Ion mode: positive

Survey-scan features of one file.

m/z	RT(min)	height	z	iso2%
655.185	4.93	2.9e2	-	-
301.066	4.94	1.2e3	-	-
463.120	4.94	8.6e2	1	7
302.075	4.94	2.7e2	-	-
579.168	4.98	1.3e2	1	-
595.170	5.00	9.0e1	-	-
671.192	5.01	1.2e2	1	-
659.194	5.01	1.1e2	-	-
569.316	5.03	1.4e2	2	-
595.162	5.03	1.0e2	1	-
209.153	5.04	9.0e1	1	-
639.187	5.05	9.1e2	1	-
470.085	5.05	1.1e2	-	-
151.111	5.06	1.1e2	-	-
609.179	5.07	4.8e2	1	12
689.206	5.09	5.1e2	1	8
527.155	5.09	1.1e2	1	-
577.153	5.11	8.8e2	1	-
347.076	5.11	2.2e2	1	-
307.106	5.11	1.9e2	-	-
463.151	5.11	1.2e2	-	-
653.169	5.12	1.3e2	-	-
478.116	5.12	1.2e2	-	-
163.062	5.12	1.0e2	-	-
127.040	5.12	9.5e1	-	-
741.198	5.14	9.9e2	1	12
569.185	5.15	1.8e2	-	-
801.216	5.16	9.5e1	-	-
771.209	5.17	7.5e2	1	13
639.194	5.18	1.1e2	-	-
535.108	5.21	2.2e2	-	-
433.121	5.22	7.7e1	-	-
659.200	5.23	1.9e2	-	-
331.082	5.25	1.8e2	-	-
741.186	5.25	1.1e2	-	-
401.163	5.29	8.6e1	-	-
495.138	5.30	2.5e2	1	-
401.155	5.30	9.9e1	-	-
985.258	5.31	4.0e2	1	20
1038.177	5.31	7.7e1	-	-
689.203	5.32	6.5e2	1	-
463.121	5.34	7.7e2	-	-
191.142	5.36	1.0e2	-	-
653.168	5.39	1.2e2	-	-
493.133	5.53	5.5e2	1	-
689.204	5.54	5.0e2	1	11
719.208	5.54	2.8e2	-	-
158.963	5.65	1.4e2	-	-
659.191	5.65	1.3e2	-	-
519.112	5.69	1.4e2	1	-
451.146	5.71	1.5e2	-	-
586.273	5.71	1.4e2	-	-
622.156	5.71	7.7e1	-	-
591.225	5.72	8.0e1	-	-
689.204	5.73	3.0e2	1	-
515.247	5.73	2.3e2	1	-
1157.251	5.73	4.0e2	1	25
579.116	5.74	5.6e3	-	-
580.133	5.74	2.0e3	1	5
578.123	5.74	2.2e2	-	-
611.123	5.74	1.2e2	1	-
1210.166	5.74	9.7e1	1	44
673.073	5.75	1.2e2	-	-
674.073	5.75	8.5e1	-	-
549.117	5.78	2.2e3	1	7
745.193	5.84	5.6e2	1	10
805.211	5.84	1.7e2	1	-
113.965	5.87	7.9e1	-	-
775.203	5.90	2.8e3	1	10
727.186	5.90	2.4e2	1	-
329.983	5.92	2.3e2	1	-
237.960	5.93	1.1e2	-	-
1704.989	5.96	1.6e2	-	-
745.192	6.00	7.9e2	1	-
805.213	6.00	2.0e2	1	12
806.209	6.00	8.5e1	1	-
775.202	6.07	2.7e3	1	11
727.183	6.07	3.3e2	1	-
778.221	6.07	8.6e1	-	-
579.130	6.08	1.2e2	1	-
177.056	6.09	1.2e2	-	-
629.132	6.15	1.1e2	1	-
803.196	6.28	8.6e1	-	-
430.131	6.33	9.3e1	-	-
481.319	6.33	1.0e2	-	-
301.253	6.33	9.0e1	-	-
158.962	6.47	1.5e2	-	-
549.297	6.62	9.7e1	1	-
285.169	6.82	1.2e2	-	-
271.193	6.91	1.4e2	-	-
158.962	7.02	1.6e2	-	-
271.191	7.08	9.2e1	-	-
332.087	7.10	1.2e2	-	-
331.080	7.10	5.9e2	-	-
527.150	7.13	1.6e2	1	-
527.154	7.14	1.5e2	-	-
275.196	7.17	8.2e2	-	-
710.365	7.17	7.6e2	1	21
293.209	7.17	5.8e2	1	-
713.371	7.17	2.3e2	1	-
364.133	7.17	2.1e2	1	-
276.204	7.17	2.0e2	-	-
681.410	7.17	1.1e2	-	-
352.220	7.17	9.4e1	-	-
266.061	7.17	9.1e1	-	-
351.211	7.18	3.6e2	-	-
195.137	7.18	2.5e2	1	-
149.132	7.18	1.0e2	-	-
266.065	7.18	9.2e1	-	-
385.154	7.18	8.8e1	-	-
527.155	7.32	1.1e2	1	-
307.089	7.59	1.4e2	-	-
385.169	7.59	1.2e2	-	-
366.146	7.60	9.4e1	-	-
387.170	7.60	7.9e1	-	-
714.397	7.61	6.1e2	1	23
295.226	7.61	5.0e2	1	-
195.137	7.61	3.3e2	-	-
353.229	7.61	2.9e2	-	-
717.404	7.61	2.2e2	1	-
149.133	7.61	1.3e2	-	-
266.061	7.61	1.1e2	-	-
685.443	7.61	9.3e1	-	-
277.215	7.62	3.2e2	-	-
213.149	7.62	8.3e1	-	-
238.065	7.70	1.2e2	-	-
197.153	7.71	8.4e1	-	-
179.141	7.72	3.2e2	-	-
161.132	7.72	2.6e2	-	-
482.232	7.72	2.3e2	-	-
483.242	7.72	1.2e2	-	-
279.092	7.72	1.1e2	-	-
269.083	7.73	1.0e2	-	-
549.304	7.95	1.3e2	1	11
505.227	8.10	1.3e2	-	-
576.152	8.11	9.8e1	1	-
393.103	8.12	9.9e1	-	-
158.962	9.05	1.4e2	-	-
418.223	9.09	1.5e2	1	-
387.174	9.10	1.2e3	-	-
388.183	9.10	3.5e2	1	-
404.206	9.10	2.0e2	-	-
267.122	9.10	1.1e2	-	-
474.250	9.11	1.2e2	1	-
418.219	9.12	1.6e2	1	-
409.159	9.12	1.4e2	-	-
121.066	9.12	1.3e2	1	-
790.375	9.12	1.1e2	-	-
466.221	9.12	9.5e1	-	-
105.070	9.13	1.7e2	-	-
432.236	9.15	1.9e2	-	-
409.164	9.15	1.3e2	1	-
418.224	9.16	1.5e2	-	-
183.080	9.89	1.0e2	-	-
158.962	9.99	1.1e2	-	-
415.211	10.05	1.0e2	-	-
346.298	10.24	9.3e1	-	-
337.234	10.25	1.1e2	-	-
354.273	10.28	1.6e2	-	-
261.223	10.28	1.3e2	-	-
498.310	10.28	8.3e1	-	-
366.147	10.30	8.7e1	-	-
677.369	10.30	8.4e1	1	-
390.323	10.34	1.1e2	-	-
381.261	10.35	7.9e1	-	-
659.360	10.38	2.5e2	1	-
730.282	10.38	2.2e2	1	21
367.148	10.38	1.3e2	2	-
705.330	10.38	1.1e2	-	-
704.329	10.38	8.4e1	2	-
353.266	10.38	6.1e2	1	-
694.398	10.38	3.1e2	1	16
497.310	10.38	2.8e2	-	-
699.352	10.38	2.7e2	1	27
335.257	10.38	1.3e2	-	-
477.276	10.40	9.0e1	-	-
404.340	10.41	7.7e1	-	-
476.275	10.49	3.7e2	1	-
158.963	10.49	9.5e1	1	-
518.318	10.54	1.5e3	1	-
730.280	10.56	2.4e2	1	-
695.400	10.56	1.2e2	-	-
335.262	10.57	1.4e2	1	-
261.222	10.58	1.2e2	1	-
497.307	10.64	8.1e1	-	-
353.266	10.65	6.7e2	1	-
699.352	10.65	3.6e2	1	24
694.397	10.65	3.4e2	1	-
335.257	10.65	1.5e2	-	-
731.287	10.65	1.5e2	1	31
261.224	10.65	1.4e2	-	-
367.147	10.65	9.9e1	2	-
705.327	10.65	9.6e1	1	-
520.333	10.70	8.0e1	-	-
476.274	10.73	5.6e2	1	-
518.319	10.78	1.2e3	1	-
520.269	10.87	7.6e1	1	-
277.210	11.03	9.3e2	-	-
278.220	11.03	2.7e2	-	-
333.241	11.17	4.2e2	1	5
